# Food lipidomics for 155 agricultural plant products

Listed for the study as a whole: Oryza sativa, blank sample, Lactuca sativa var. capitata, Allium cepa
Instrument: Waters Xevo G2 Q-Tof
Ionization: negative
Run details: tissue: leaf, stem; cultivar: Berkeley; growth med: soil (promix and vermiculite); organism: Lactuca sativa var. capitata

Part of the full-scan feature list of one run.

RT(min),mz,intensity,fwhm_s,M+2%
11.98,146.961,4.7e2,1,-
11.98,127.052,1.8e2,3,-
11.99,127.048,2.5e2,1,-
11.99,123.059,1.7e2,2,-
11.99,673.465,2.4e2,2,-
12.01,691.434,2.8e2,2,-
12.01,791.407,2.0e2,1,-
12.02,758.455,2.7e2,2,-
12.02,137.034,1.8e2,1,-
12.03,322.714,2.8e2,2,-
12.03,124.055,1.5e2,2,-
12.04,169.875,1.9e2,2,-
12.04,734.463,1.9e2,1,-
12.04,697.475,3.9e2,2,-
12.05,937.524,2.2e2,1,-
12.05,110.042,1.7e2,2,-
12.06,187.944,2.1e2,3,-
12.06,124.055,1.5e2,3,-
12.07,144.885,4.1e2,2,-
12.07,734.452,2.0e2,1,-
12.07,136.054,2.1e2,1,-
12.08,134.040,3.2e2,2,-
12.08,142.884,2.3e2,7,-
12.08,146.967,4.7e2,2,-
12.08,320.718,3.3e2,7,-
12.10,127.050,1.9e2,3,-
12.10,124.050,1.6e2,3,-
12.10,197.812,2.6e2,3,-
12.11,106.042,2.4e2,4,-
12.11,753.394,1.8e2,1,-
12.11,769.425,1.8e2,3,-
12.11,144.884,1.9e2,1,-
12.13,691.434,2.3e2,2,-
12.13,320.712,2.3e2,2,-
12.13,729.404,1.9e2,2,-
12.14,123.059,4.1e2,4,-
12.14,324.718,1.8e2,3,-
12.15,697.498,4.3e2,2,-
12.15,197.808,2.7e2,2,-
12.15,485.280,2.0e2,3,-
12.16,144.879,4.1e2,2,-
12.16,694.455,3.5e2,5,-
12.16,146.880,2.9e2,1,-
12.16,692.443,3.4e2,1,-
12.16,142.883,3.0e2,4,-
12.17,121.038,2.3e2,2,-
12.18,144.882,2.4e2,2,-
12.18,673.475,2.0e2,2,-
12.18,129.018,4.3e2,2,-
12.18,187.941,2.3e2,1,-
12.18,110.039,2.2e2,3,-
12.18,124.048,1.7e2,2,-
12.19,937.529,3.2e2,5,-
12.19,951.505,1.7e2,2,-
12.19,670.457,3.2e2,3,-
12.20,127.052,1.8e2,2,-
12.20,134.035,1.6e2,2,-
12.20,111.022,2.7e2,2,-
12.21,201.958,2.1e2,2,-
12.21,197.811,1.9e2,2,-
12.22,756.459,3.1e2,1,-
12.22,791.422,2.9e2,1,-
12.22,320.716,2.8e2,2,-
12.22,697.476,2.5e2,3,-
12.23,672.470,5.3e2,3,-
12.23,137.028,1.8e2,2,-
12.23,739.461,2.0e2,2,-
12.24,144.883,2.6e2,2,-
12.24,182.837,2.1e2,2,-
12.24,729.422,1.7e2,3,-
12.25,673.478,1.5e2,2,-
12.25,197.806,5.1e2,2,-
12.25,142.887,1.9e2,2,-
12.25,127.046,1.7e2,2,-
12.26,142.879,4.2e2,1,-
12.27,937.542,3.8e2,2,-
12.27,734.482,1.8e2,2,-
12.28,756.458,2.7e2,1,-
12.28,673.487,2.6e2,2,-
12.28,106.039,1.6e2,4,-
12.28,672.469,3.4e2,2,-
12.29,322.715,3.8e2,4,-
12.29,107.025,2.2e2,1,-
12.29,694.448,5.0e2,5,-
12.30,144.885,2.3e2,2,-
12.31,485.280,2.1e2,1,-
12.32,691.439,2.4e2,1,-
12.32,182.839,2.3e2,1,-
12.33,117.016,2.4e2,2,-
12.33,938.522,1.8e2,2,-
12.33,697.486,2.8e2,2,-
12.33,195.816,1.7e2,3,-
12.34,669.455,4.0e2,1,-
12.34,146.967,2.9e2,3,-
12.34,148.053,2.3e2,3,-
12.34,123.058,2.2e2,4,-
12.34,150.031,2.1e2,2,-
12.34,758.442,1.8e2,1,-
12.34,119.945,1.8e2,1,-
12.34,673.476,2.3e2,1,-
12.34,124.050,1.6e2,2,-
12.35,136.049,3.1e2,4,-
12.35,696.462,5.0e2,2,-
12.35,130.038,2.1e2,1,-
12.36,739.457,2.5e2,2,-
12.36,144.881,3.4e2,2,-
12.36,123.056,2.9e2,2,-
12.36,182.839,2.0e2,1,-
12.37,127.051,2.8e2,3,-
12.37,697.475,3.1e2,5,-
12.37,669.440,6.0e2,2,-
12.38,696.472,4.5e2,5,-
12.39,739.457,2.5e2,1,-
12.39,694.457,3.9e2,4,-
12.39,195.813,1.5e2,1,-
12.40,138.018,1.9e2,1,-
12.41,197.804,1.8e2,2,-
12.41,201.962,1.6e2,1,-
12.41,673.479,2.4e2,2,-
12.42,127.053,3.4e2,2,-
12.42,195.812,1.9e2,2,-
12.42,322.715,3.0e2,3,-
12.42,187.943,2.1e2,1,-
12.43,697.488,2.7e2,2,-
12.44,197.805,2.2e2,2,-
12.44,734.458,1.8e2,3,-
12.44,107.026,1.5e2,1,-
12.45,324.712,2.4e2,3,-
12.46,110.041,1.6e2,1,-
12.46,112.997,1.5e2,2,-
12.47,696.464,4.0e2,4,-
12.47,148.050,1.7e2,1,-
12.48,697.474,4.4e2,1,-
12.48,791.415,4.2e2,2,-
12.49,146.966,2.6e2,3,-
12.49,691.440,4.0e2,3,-
12.49,672.474,4.8e2,1,-
12.49,938.546,1.9e2,4,-
12.50,197.807,2.8e2,1,-
12.51,146.962,4.4e2,2,-
12.51,144.880,3.7e2,5,-
12.51,106.041,2.0e2,4,-
12.51,124.052,5.0e2,2,-
12.51,195.808,2.8e2,4,-
12.51,110.036,1.9e2,1,-
12.51,734.450,1.9e2,3,-
12.52,139.008,2.0e2,2,-
12.53,182.839,2.1e2,2,-
12.53,187.936,1.7e2,2,-
12.54,142.886,2.2e2,3,-
12.54,187.948,1.7e2,2,-
12.55,669.454,5.7e2,7,-
12.55,793.428,1.6e2,2,-
12.56,697.481,4.0e2,4,-
12.56,322.716,3.1e2,4,-
12.56,756.458,2.0e2,3,-
12.56,692.432,1.5e2,2,-
12.56,694.457,4.4e2,5,-
12.56,201.959,1.6e2,1,-
12.56,320.719,3.3e2,5,-
12.57,130.042,3.8e2,2,-
12.57,791.413,1.6e2,3,-
12.57,691.436,3.6e2,3,-
12.57,142.884,2.1e2,5,-
12.59,692.449,4.7e2,2,-
12.59,732.430,2.1e2,3,-
12.59,131.038,2.0e2,2,-
12.60,197.809,3.5e2,2,-
12.60,672.468,6.3e2,5,-
12.60,123.058,2.9e2,2,-
12.61,670.465,2.2e2,2,-
12.62,146.964,4.2e2,5,-
12.62,669.444,5.3e2,2,-
12.63,231.932,2.1e2,2,-
12.63,770.434,3.9e2,1,-
12.63,182.842,3.4e2,1,-
12.64,150.068,3.5e2,1,-
12.64,144.886,3.3e2,2,-
12.64,670.452,3.0e2,5,-
12.64,320.722,2.8e2,3,-
12.64,146.881,1.5e2,3,-
12.65,106.046,2.5e2,1,-
12.66,697.485,5.0e2,7,-
12.66,756.436,2.9e2,1,-
12.66,757.452,2.0e2,1,-
12.66,146.971,1.5e2,1,-
12.67,148.052,1.9e2,4,-
12.68,672.466,6.0e2,2,-
12.68,320.717,5.9e2,3,-
12.68,216.913,1.7e2,1,-
12.69,670.450,4.5e2,4,-
12.69,751.421,2.5e2,3,-
12.69,174.955,1.6e2,2,-
12.70,122.038,3.7e2,1,-
12.70,691.427,2.9e2,4,-
12.71,322.716,2.5e2,3,-
12.71,195.812,1.6e2,3,-
12.72,697.481,6.3e2,8,-
12.72,144.881,4.5e2,2,-
12.72,231.933,2.1e2,3,-
